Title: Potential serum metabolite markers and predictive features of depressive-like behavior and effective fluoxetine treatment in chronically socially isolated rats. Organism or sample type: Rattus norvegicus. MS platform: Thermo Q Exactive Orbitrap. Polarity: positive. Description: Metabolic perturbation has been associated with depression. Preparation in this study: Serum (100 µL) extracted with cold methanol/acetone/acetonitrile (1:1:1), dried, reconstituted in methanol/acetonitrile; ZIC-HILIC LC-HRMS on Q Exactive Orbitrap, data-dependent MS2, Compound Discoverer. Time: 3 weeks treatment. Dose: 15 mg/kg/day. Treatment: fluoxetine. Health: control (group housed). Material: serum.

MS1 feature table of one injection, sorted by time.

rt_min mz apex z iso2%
18.14 273.1437 1.1e5 - -
18.14 276.1658 7.4e4 - -
18.14 189.1230 5.4e4 - -
18.14 761.9333 4.9e4 - -
18.14 363.0838 3.0e4 - -
18.20 118.0860 1.7e6 - -
18.20 224.0832 1.2e6 - -
18.20 139.0976 1.1e6 1 -
18.20 144.9819 7.7e5 - -
18.20 130.1588 6.8e5 - -
18.20 123.0551 6.5e5 - -
18.20 207.0567 6.3e5 - -
18.20 128.0704 6.1e5 - -
18.20 129.1384 3.6e5 1 -
18.20 173.0781 3.3e5 - -
18.20 141.1132 3.1e5 - -
18.20 146.0809 2.9e5 - -
18.20 194.1172 2.3e5 - -
18.20 112.1119 1.3e5 1 -
18.20 122.0711 8.7e4 - -
18.20 189.0730 6.9e4 - -
18.20 238.0863 6.9e4 - -
18.20 164.0915 4.7e4 - -
18.20 126.0183 3.9e4 - -
18.20 180.1017 2.9e4 - -
18.20 213.1593 2.7e4 - -
18.20 150.0911 2.5e4 - -
18.20 178.0859 2.5e4 - -
18.20 394.2995 2.3e4 - -
18.20 167.0893 2.3e4 - -
18.20 206.0728 2.2e4 - -
18.20 136.0480 2.0e4 - -
18.20 133.0632 2.0e4 - -
18.25 171.1377 5.7e4 - -
18.25 150.0547 4.3e4 - -
18.25 127.0863 3.0e4 - -
18.25 174.1122 2.5e4 - -
18.25 128.0618 2.5e4 - -
18.31 61.0398 1.0e6 - -
18.31 64.0159 9.8e5 - -
18.31 102.0548 3.1e5 - -
18.31 148.0966 3.6e4 - -
18.31 94.0619 2.7e4 - -
18.31 164.9202 2.6e4 - -
18.31 134.0809 2.4e4 - -
18.31 270.9769 2.4e4 - -
18.36 104.1068 1.2e6 - -
18.36 90.0912 7.1e5 - -
18.36 130.0861 5.2e5 - -
18.36 104.0704 2.7e5 - -
18.36 325.1597 8.0e4 - -
18.36 81.0472 3.4e4 - -
18.36 172.0576 2.1e4 - -
18.42 248.1598 6.9e4 - -
18.48 206.1516 4.7e5 2 -
18.48 202.1912 4.0e4 - -
18.53 161.1281 6.7e4 - -
18.59 104.1068 1.4e6 - -
18.59 155.1226 4.1e4 - -
18.64 83.0465 2.6e4 - -
18.64 166.0972 2.0e4 - -
18.70 117.1385 5.3e5 1 -
18.70 72.0807 4.7e5 - -
18.70 130.1337 3.3e5 - -
18.70 156.1493 1.4e5 - -
18.70 83.0696 4.7e4 - -
18.70 172.1441 4.1e4 - -
18.75 113.1071 6.4e4 - -
18.75 275.1708 5.3e4 - -
18.75 173.1156 4.0e4 - -
18.81 126.1024 5.1e5 1 -
18.81 109.0759 1.3e5 - -
18.86 123.0551 6.8e5 - -
18.86 117.1384 5.3e5 - -
18.86 240.1008 2.6e4 - -
18.92 128.0704 4.6e5 - -
18.92 60.0558 3.0e5 - -
18.92 61.0286 1.9e5 - -
18.92 135.0026 1.1e5 - -
18.92 107.9667 4.7e4 - -
18.92 88.0505 4.1e4 - -
18.92 209.9456 3.2e4 - -
18.92 154.0496 2.9e4 - -
18.92 100.0787 2.4e4 - -
18.92 238.0824 2.1e4 - -
18.97 129.1384 3.0e5 - -
18.97 141.1132 2.8e5 - -
18.97 76.0392 2.2e5 - -
18.97 123.0912 3.3e4 - -
18.97 147.1619 2.7e4 - -
18.97 82.9448 2.2e4 - -
18.97 132.9870 2.0e4 - -
19.03 147.1682 1.5e5 - -
19.03 252.1257 7.0e4 - -
19.03 83.0808 4.0e4 - -
19.03 143.1541 3.6e4 - -
19.03 126.1276 2.6e4 - -
19.08 64.0159 7.3e5 - -
19.08 90.0912 6.9e5 - -
19.08 317.2176 5.6e4 - -
19.08 879.6896 2.8e4 - -
19.14 132.1017 1.1e6 - -
19.14 90.0548 9.2e5 - -
19.14 874.6969 4.0e5 1 -
19.14 874.4464 3.8e5 2 -
19.14 104.0704 2.7e5 - -
19.14 90.9765 1.9e5 - -
19.14 880.1924 5.9e4 - -
19.14 879.9425 5.8e4 2 -
19.14 158.0809 2.3e4 - -
19.14 213.9825 2.2e4 - -
19.20 188.1754 1.1e6 1 -
19.20 130.1590 5.5e5 - -
19.20 171.1488 4.3e5 - -
19.20 141.1132 2.8e5 - -
19.20 874.1961 2.3e5 1 -
19.20 120.0653 2.1e5 - -
19.20 80.9478 6.3e4 - -
19.20 180.0863 4.5e4 - -
19.25 104.1068 1.2e6 - -
19.25 83.0550 5.1e4 - -
19.25 174.1597 2.3e4 - -
19.25 121.0645 2.0e4 - -
19.42 83.0658 5.2e4 - -
19.47 118.0860 1.4e6 - -
19.47 252.1257 4.4e4 - -
19.47 239.0968 3.3e4 - -
19.52 112.0867 9.3e5 - -
19.52 90.0912 6.9e5 - -
19.52 102.0548 2.8e5 - -
19.52 76.0392 1.9e5 - -
19.52 100.0789 2.9e4 - -
19.58 131.1289 5.1e4 - -
19.58 204.1338 2.3e4 - -
19.63 161.1281 4.1e4 - -
19.63 83.0803 3.9e4 - -
19.69 215.0347 1.2e5 - -
19.69 217.0329 5.1e4 - -
19.69 126.0911 3.3e4 - -
19.69 75.0570 2.2e4 - -
19.69 140.0008 2.0e4 - -
19.74 113.0838 1.4e5 - -
19.74 136.0867 7.8e4 - -
19.74 122.0598 2.2e4 - -
19.80 188.1754 1.2e6 1 -
19.80 72.0444 2.1e4 - -
19.85 146.1649 1.1e6 - -
19.85 128.0704 3.5e5 - -
19.85 103.1228 1.5e5 - -
19.85 112.0755 3.8e4 - -
19.85 155.0812 2.4e4 - -
19.91 104.1068 1.4e6 - -
19.91 64.0159 8.9e5 - -
19.91 84.0572 4.4e5 - -
19.91 60.0558 2.9e5 - -
19.91 102.0548 2.9e5 - -
19.91 114.0912 2.7e5 - -
19.91 141.1132 2.5e5 - -
19.91 141.0656 3.5e4 - -
19.91 83.0717 2.7e4 - -
19.97 189.0730 6.1e4 - -
19.97 167.0046 4.3e4 - -
19.97 225.0290 3.4e4 - -
19.97 123.0913 2.9e4 - -
19.97 100.0788 2.6e4 - -
19.97 176.1132 2.1e4 - -
20.02 208.0390 1.7e6 1 -
20.02 144.9819 6.4e5 - -
20.02 122.5469 3.1e5 - -
20.02 222.0546 2.5e5 - -
20.02 180.0441 1.8e5 - -
20.02 159.1489 1.8e5 - -
20.02 227.0334 1.6e5 - -
20.02 213.0178 9.2e4 - -
20.02 167.0199 6.1e4 - -
20.02 220.9341 4.6e4 - -
20.02 312.9422 4.0e4 - -
20.02 212.0319 3.7e4 - -
20.02 200.0339 2.8e4 - -
20.02 127.0499 2.5e4 - -
20.08 139.0176 1.4e6 1 -
20.08 125.9857 6.7e5 1 -
20.08 102.0337 3.7e5 - -
20.08 186.0182 1.5e5 - -
20.08 193.9733 1.3e5 - -
20.08 296.9699 1.2e5 - -
20.08 186.0070 7.8e4 - -
20.08 168.0099 6.3e4 - -
20.08 299.9696 4.5e4 - -
20.08 143.0106 4.0e4 - -
20.08 340.9961 3.9e4 - -
20.08 81.5202 2.9e4 - -
20.08 184.0026 2.5e4 - -
20.13 171.0053 1.8e5 - -
20.13 97.9911 1.7e5 - -
20.13 140.0013 1.7e5 - -
20.13 174.1598 7.1e4 - -
20.13 84.9592 5.5e4 - -
20.13 123.0487 4.6e4 - -
20.13 200.0226 3.0e4 - -
